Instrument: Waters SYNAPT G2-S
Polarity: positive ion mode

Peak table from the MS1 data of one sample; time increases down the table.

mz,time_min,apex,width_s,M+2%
182.960,5.44,1.4e2,14,-
302.897,5.44,1.3e2,21,-
139.050,5.44,1.2e2,15,-
288.925,5.44,1.1e2,14,-
175.131,5.44,1.1e2,33,-
208.132,5.44,1.1e2,11,-
140.980,5.47,1.6e2,27,-
139.962,5.47,1.5e2,19,-
318.869,5.47,1.4e2,36,-
194.941,5.47,1.2e2,22,-
188.935,5.47,1.2e2,35,-
284.893,5.47,1.2e2,29,-
242.920,5.47,1.1e2,8,-
198.958,5.49,3.1e2,129,-
185.938,5.49,1.3e2,14,-
185.912,5.49,1.3e2,23,-
114.967,5.49,1.2e2,7,-
248.894,5.49,1.2e2,6,-
296.847,5.49,1.0e2,10,-
172.094,5.51,2.0e2,51,-
133.923,5.51,1.6e2,10,-
218.938,5.51,1.2e2,12,-
188.974,5.52,3.3e2,50,-
210.951,5.52,1.7e2,25,-
182.927,5.52,1.2e2,11,-
236.875,5.52,1.0e2,11,-
187.910,5.52,9.2e1,9,-
156.890,5.52,9.0e1,13,-
250.962,5.54,1.5e2,14,-
176.983,5.54,1.3e2,10,-
158.977,5.54,1.3e2,5,-
282.051,5.54,1.2e2,41,-
258.896,5.54,1.1e2,10,-
134.974,5.54,1.1e2,33,-
209.927,5.54,1.1e2,4,-
252.875,5.54,1.0e2,16,-
192.944,5.56,1.8e2,5,-
204.946,5.56,1.4e2,14,-
150.969,5.56,1.3e2,80,-
220.934,5.56,1.2e2,24,-
238.893,5.56,1.1e2,6,-
135.044,5.56,1.0e2,10,-
305.244,5.56,9.8e1,7,-
241.885,5.56,9.3e1,9,-
266.910,5.56,9.2e1,15,-
172.941,5.57,1.5e2,20,-
203.016,5.57,1.2e2,40,-
174.902,5.57,1.1e2,8,-
162.969,5.57,1.1e2,10,-
152.930,5.57,9.5e1,12,-
171.963,5.57,9.1e1,5,-
116.932,5.59,2.0e2,47,-
309.204,5.59,1.9e2,20,-
213.935,5.62,1.4e2,9,-
186.924,5.62,1.4e2,18,-
104.963,5.62,1.2e2,62,-
160.916,5.62,1.2e2,52,-
168.956,5.62,1.1e2,14,-
220.112,5.62,1.0e2,41,-
290.886,5.62,1.0e2,11,-
164.915,5.62,1.0e2,23,-
172.978,5.62,1.0e2,13,-
300.872,5.62,8.9e1,15,-
140.966,5.64,2.2e2,40,-
192.940,5.64,1.8e2,46,-
172.953,5.64,1.7e2,59,-
256.898,5.64,1.2e2,5,-
232.959,5.64,1.0e2,14,-
282.221,5.65,1.5e2,48,-
240.888,5.65,1.4e2,12,-
228.874,5.65,1.0e2,19,-
192.138,5.65,9.3e1,9,-
232.909,5.67,1.6e2,58,-
242.923,5.67,1.5e2,10,-
121.065,5.67,1.2e2,42,-
355.068,5.67,1.2e2,5,-
248.939,5.67,1.2e2,9,-
160.975,5.67,1.1e2,26,-
134.920,5.67,1.0e2,7,-
218.942,5.67,1.0e2,15,-
208.885,5.67,9.7e1,17,-
250.901,5.67,8.9e1,16,-
236.950,5.69,1.1e2,9,-
209.927,5.69,1.0e2,31,-
193.941,5.69,1.0e2,14,-
239.162,5.69,9.0e1,15,-
204.946,5.70,1.7e2,48,-
176.915,5.70,1.4e2,65,-
192.912,5.70,1.2e2,17,-
224.920,5.70,1.2e2,12,-
118.967,5.70,1.1e2,17,-
132.102,5.70,1.0e2,24,-
194.999,5.72,1.3e2,8,-
182.965,5.72,1.3e2,10,-
203.052,5.72,1.1e2,39,-
193.907,5.72,1.0e2,21,-
187.001,5.72,9.0e1,8,-
178.950,5.74,2.6e2,8,-
274.897,5.74,1.7e2,65,-
229.892,5.74,1.5e2,49,-
161.132,5.74,1.5e2,55,-
248.953,5.74,9.9e1,17,-
144.959,5.77,1.2e2,13,-
256.889,5.77,1.1e2,15,-
157.083,5.77,9.6e1,7,-
217.120,5.77,9.0e1,31,-
298.877,5.77,8.9e1,10,-
136.989,5.78,1.7e2,12,-
190.946,5.78,1.4e2,29,-
234.933,5.78,1.1e2,5,-
258.895,5.78,1.0e2,11,-
248.864,5.78,8.8e1,10,-
210.972,5.80,1.1e2,15,-
268.922,5.80,1.0e2,10,-
232.927,5.80,1.0e2,30,-
184.884,5.80,9.7e1,7,-
190.987,5.82,1.9e2,13,-
236.947,5.82,1.6e2,25,-
194.942,5.82,1.3e2,15,-
318.052,5.82,1.3e2,35,-
262.084,5.82,1.1e2,18,-
192.983,5.82,1.1e2,15,-
240.926,5.82,1.0e2,19,-
252.142,5.82,9.6e1,7,-
233.184,5.82,9.6e1,32,-
288.926,5.82,9.5e1,14,-
212.900,5.82,9.5e1,9,-
246.865,5.83,1.8e2,7,-
213.160,5.83,1.1e2,17,-
179.126,5.83,1.0e2,23,-
171.099,5.83,1.0e2,35,-
184.993,5.85,2.0e2,30,-
100.112,5.85,1.7e2,17,-
135.957,5.85,1.5e2,9,-
158.977,5.85,1.4e2,15,-
166.946,5.85,1.4e2,73,-
355.066,5.85,1.3e2,9,-
154.983,5.85,1.2e2,54,-
250.917,5.85,1.2e2,12,-
220.112,5.85,9.2e1,16,-
202.895,5.87,2.5e2,91,-
144.998,5.87,1.6e2,63,-
182.960,5.87,1.4e2,34,-
212.936,5.87,1.4e2,30,-
258.150,5.87,1.0e2,8,-
181.934,5.87,9.3e1,8,-
172.986,5.88,1.6e2,13,-
166.928,5.88,9.8e1,25,-
216.926,5.88,9.4e1,13,-
185.029,5.91,1.4e2,23,-
213.934,5.91,1.0e2,25,-
152.931,5.91,1.0e2,19,-
258.898,5.91,9.8e1,19,-
158.972,5.93,1.9e2,7,-
191.917,5.93,1.6e2,62,-
284.892,5.93,1.2e2,64,-
158.959,5.93,1.0e2,12,-
278.905,5.93,9.9e1,4,-
178.985,5.93,8.8e1,11,-
133.979,5.95,2.5e2,7,-
299.061,5.95,1.8e2,13,-
302.895,5.95,1.4e2,13,-
297.082,5.95,1.2e2,48,-
242.946,5.95,9.4e1,18,-
175.971,5.96,1.9e2,13,-
172.992,5.96,1.9e2,21,-
176.982,5.96,1.8e2,33,-
195.921,5.96,1.8e2,8,-
232.909,5.96,1.6e2,88,-
119.090,5.96,1.3e2,12,-
232.956,5.96,1.2e2,22,-
114.949,5.96,1.2e2,9,-
133.923,5.96,1.1e2,16,-
304.889,5.96,8.8e1,7,-
250.963,5.98,1.8e2,23,-
198.909,5.98,1.4e2,47,-
184.884,5.98,9.9e1,11,-
288.927,5.98,9.4e1,7,-
193.131,6.00,2.6e2,18,-
179.910,6.00,1.3e2,16,-
154.983,6.00,1.2e2,20,-
272.930,6.00,1.1e2,31,-
228.946,6.00,1.1e2,42,-
177.956,6.00,1.1e2,23,-
108.959,6.00,9.2e1,26,-
245.077,6.01,1.6e2,8,-
430.243,6.01,1.2e2,81,-
134.975,6.01,1.2e2,14,-
226.876,6.01,1.1e2,24,-
159.013,6.01,1.1e2,37,-
179.918,6.01,1.0e2,9,-
212.901,6.01,9.1e1,10,-
365.104,6.03,1.8e2,20,-
236.878,6.03,1.5e2,21,-
258.952,6.03,1.4e2,37,-
252.145,6.03,1.4e2,22,-
208.956,6.03,1.1e2,14,-
139.050,6.03,1.0e2,19,-
264.895,6.03,9.4e1,9,-
182.955,6.06,1.1e2,26,-
240.890,6.06,9.5e1,32,-
210.950,6.08,1.5e2,19,-
185.939,6.08,1.3e2,34,-
256.898,6.08,1.2e2,17,-
175.952,6.08,1.1e2,13,-
381.121,6.08,9.7e1,14,-
212.920,6.09,2.0e2,72,-
293.109,6.09,1.7e2,35,-
309.204,6.09,1.5e2,8,-
235.169,6.09,1.5e2,64,-
274.894,6.09,1.2e2,8,-
168.955,6.09,1.2e2,35,-
213.161,6.09,1.0e2,13,-
276.907,6.11,2.3e2,13,-
171.977,6.11,1.6e2,22,-
190.945,6.11,1.4e2,18,-
186.922,6.11,1.4e2,32,-
167.928,6.11,1.3e2,80,-
246.930,6.11,1.1e2,21,-
278.833,6.11,9.7e1,9,-
178.922,6.11,9.1e1,4,-
318.867,6.13,2.1e2,19,-
246.887,6.13,1.4e2,17,-
131.085,6.13,1.4e2,34,-
414.272,6.13,1.0e2,9,-
172.977,6.13,9.8e1,9,-
258.151,6.13,9.6e1,12,-
232.951,6.13,9.4e1,11,-
264.872,6.14,1.6e2,44,-
139.963,6.14,1.5e2,8,-
190.985,6.14,1.4e2,15,-
185.030,6.14,1.2e2,26,-
246.110,6.16,1.4e2,31,-
218.941,6.16,1.2e2,22,-
172.961,6.16,1.0e2,10,-
194.924,6.18,2.7e2,36,-
188.924,6.18,2.4e2,23,-
111.023,6.18,1.7e2,7,-
158.972,6.18,1.7e2,33,-
290.889,6.18,1.0e2,8,-
252.910,6.18,9.6e1,12,-
423.129,6.18,8.9e1,10,-
141.936,6.21,2.2e2,6,-
191.085,6.21,1.8e2,12,-
171.977,6.21,1.4e2,58,-
212.949,6.21,1.1e2,19,-
122.972,6.21,1.0e2,14,-
228.892,6.22,3.1e2,33,-
280.869,6.22,1.8e2,22,-
193.907,6.22,1.4e2,13,-
121.065,6.22,1.0e2,30,-
166.959,6.24,3.1e2,59,-
172.984,6.24,2.0e2,20,-
242.922,6.24,1.2e2,24,-
274.876,6.24,1.0e2,13,-
114.949,6.24,9.7e1,8,-
256.892,6.26,1.3e2,22,-
220.112,6.26,1.1e2,25,-
180.109,6.26,1.0e2,16,-
224.924,6.26,9.1e1,10,-
133.065,6.27,2.6e2,24,-
195.922,6.27,2.4e2,9,-
194.909,6.27,1.3e2,37,-
216.923,6.27,1.1e2,18,-
304.893,6.27,1.1e2,6,-
166.930,6.27,1.0e2,16,-
132.903,6.27,1.0e2,12,-
208.940,6.27,9.7e1,11,-
208.915,6.27,9.1e1,9,-
185.911,6.29,1.2e2,14,-
268.923,6.29,1.1e2,46,-
136.954,6.29,1.0e2,14,-
192.138,6.29,1.0e2,32,-
240.927,6.29,9.5e1,19,-
301.143,6.29,9.0e1,6,-
179.126,6.31,1.4e2,18,-
198.925,6.31,1.3e2,6,-
189.945,6.31,1.2e2,23,-
288.924,6.31,1.2e2,16,-
262.862,6.31,1.1e2,37,-
221.161,6.31,9.2e1,29,-
190.871,6.31,8.9e1,6,-
158.978,6.32,1.4e2,20,-
248.939,6.32,1.1e2,14,-
251.122,6.32,9.9e1,23,-
191.143,6.35,2.5e2,11,-
140.964,6.35,1.7e2,6,-
248.955,6.35,1.3e2,25,-
246.884,6.35,1.0e2,19,-
130.159,6.37,2.4e2,25,-
137.964,6.37,1.4e2,84,-
224.927,6.37,1.4e2,39,-
136.938,6.37,1.4e2,31,-
270.916,6.37,1.4e2,31,-
192.912,6.37,1.2e2,22,-
258.888,6.37,1.2e2,29,-
232.925,6.37,1.0e2,6,-
278.908,6.37,1.0e2,18,-
157.962,6.37,9.9e1,47,-
429.241,6.39,2.5e2,9,-
203.052,6.39,1.9e2,19,-
176.914,6.39,1.2e2,13,-
164.930,6.39,1.2e2,16,-
228.874,6.39,9.5e1,18,-
246.862,6.40,2.5e2,26,-
194.908,6.40,1.8e2,22,-
296.846,6.40,1.2e2,20,-
272.931,6.40,1.2e2,6,-
135.044,6.40,9.9e1,11,-
140.960,6.42,1.8e2,19,-
182.980,6.42,1.6e2,104,-
190.942,6.42,1.2e2,12,-
184.942,6.42,1.0e2,13,-
171.099,6.42,9.2e1,24,-
254.869,6.44,1.9e2,52,-
190.986,6.44,1.8e2,9,-
171.014,6.44,1.6e2,69,-
184.994,6.44,1.5e2,9,-
264.899,6.44,1.3e2,12,-
189.989,6.44,1.3e2,10,-
256.897,6.44,1.1e2,15,-
250.918,6.44,1.0e2,8,-
140.980,6.44,1.0e2,18,-
304.897,6.44,9.9e1,13,-
267.132,6.44,9.3e1,13,-
184.930,6.45,1.7e2,16,-
132.980,6.45,1.4e2,25,-
146.905,6.45,1.1e2,8,-
171.963,6.45,8.9e1,6,-
212.937,6.47,1.4e2,8,-
133.923,6.47,1.2e2,34,-
435.165,6.47,1.2e2,12,-
302.893,6.47,9.2e1,13,-
205.933,6.47,9.1e1,21,-
232.906,6.50,1.6e2,8,-
104.963,6.50,1.5e2,43,-
136.922,6.50,1.5e2,31,-
118.967,6.50,1.2e2,21,-
185.913,6.50,1.2e2,18,-
232.952,6.50,1.2e2,22,-
176.983,6.50,1.2e2,16,-
164.968,6.50,1.2e2,19,-
318.052,6.50,1.2e2,38,-
212.934,6.50,1.1e2,28,-
102.970,6.50,1.0e2,25,-
318.863,6.50,1.0e2,9,-
192.962,6.52,3.1e2,35,-
154.932,6.52,2.0e2,18,-
242.923,6.52,1.2e2,11,-
226.925,6.52,1.2e2,17,-
218.938,6.53,9.5e1,10,-
158.927,6.53,9.3e1,15,-
180.110,6.53,8.8e1,10,-
244.936,6.55,3.1e2,81,-
212.937,6.55,1.4e2,8,-
172.952,6.55,1.3e2,29,-
136.990,6.55,1.2e2,9,-
192.980,6.55,1.2e2,36,-
162.969,6.55,1.1e2,26,-
204.929,6.55,1.0e2,17,-
184.956,6.57,2.2e2,15,-
130.982,6.57,2.0e2,18,-
184.931,6.57,1.6e2,4,-
264.913,6.57,1.4e2,57,-
430.245,6.57,1.3e2,11,-
230.954,6.57,1.3e2,18,-
423.127,6.57,1.1e2,7,-
272.879,6.58,2.4e2,30,-
248.899,6.58,2.2e2,51,-
230.144,6.58,1.5e2,14,-
172.976,6.58,1.2e2,26,-
188.130,6.58,1.0e2,10,-
172.921,6.58,9.3e1,13,-
258.860,6.58,8.8e1,8,-
130.159,6.60,2.4e2,8,-
198.920,6.60,1.6e2,28,-
290.873,6.60,1.2e2,14,-
239.162,6.60,1.1e2,12,-
134.974,6.60,9.6e1,16,-
241.900,6.60,9.3e1,8,-
180.926,6.60,9.3e1,10,-
292.887,6.62,1.3e2,22,-
288.928,6.62,1.1e2,19,-
278.910,6.62,1.1e2,8,-
233.098,6.62,1.1e2,10,-
134.920,6.62,9.6e1,9,-
264.910,6.62,9.4e1,9,-
294.918,6.62,9.1e1,11,-
185.006,6.65,1.5e2,24,-
318.869,6.65,1.4e2,25,-
150.969,6.65,1.3e2,31,-
159.013,6.65,1.2e2,14,-
171.963,6.65,9.4e1,17,-
203.016,6.66,1.1e2,39,-
184.940,6.66,1.1e2,19,-
180.907,6.66,1.1e2,18,-
286.892,6.66,9.2e1,6,-
186.965,6.68,3.4e2,29,-
276.910,6.68,2.5e2,14,-
203.054,6.68,1.6e2,25,-
